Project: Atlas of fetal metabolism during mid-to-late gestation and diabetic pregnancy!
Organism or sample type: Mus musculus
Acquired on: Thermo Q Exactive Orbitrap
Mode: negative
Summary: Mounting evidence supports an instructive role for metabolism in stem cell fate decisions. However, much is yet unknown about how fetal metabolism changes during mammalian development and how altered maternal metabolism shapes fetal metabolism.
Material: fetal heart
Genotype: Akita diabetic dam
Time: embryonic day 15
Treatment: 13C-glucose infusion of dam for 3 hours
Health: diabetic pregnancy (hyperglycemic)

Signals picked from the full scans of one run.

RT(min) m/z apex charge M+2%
8.41 71.012 1.1e5 - -
8.41 474.145 1.0e5 - -
8.41 182.972 8.7e4 - -
8.41 303.023 7.9e4 - -
8.41 319.078 6.7e4 - -
8.41 337.078 5.8e4 - -
8.41 374.085 5.5e4 - -
8.41 279.027 5.2e4 - -
8.41 305.995 5.0e4 - -
8.41 159.029 4.0e4 - -
8.41 426.161 4.0e4 - -
8.41 304.078 3.7e4 - -
8.41 392.096 3.5e4 - -
8.41 205.960 2.2e4 - -
8.41 137.939 1.7e4 - -
8.46 620.137 1.6e5 1 -
8.46 132.008 1.2e5 - -
8.46 364.049 1.1e5 - -
8.46 346.039 1.1e5 - -
8.46 326.025 9.6e4 - -
8.46 187.987 8.2e4 - -
8.46 284.038 7.5e4 - -
8.46 190.992 7.3e4 - -
8.46 162.040 5.7e4 - -
8.46 191.026 4.9e4 - -
8.46 309.031 4.8e4 - -
8.46 303.014 4.7e4 - -
8.46 169.985 3.8e4 - -
8.46 324.057 3.3e4 - -
8.46 216.012 3.1e4 - -
8.46 342.067 2.9e4 - -
8.46 190.983 2.7e4 - -
8.46 245.077 2.0e4 - -
8.46 144.029 1.7e4 - -
8.51 99.007 1.7e5 - -
8.51 280.103 1.5e5 - -
8.51 390.981 1.1e5 1 -
8.51 186.040 1.0e5 - -
8.51 191.047 9.8e4 - -
8.51 182.991 9.1e4 - -
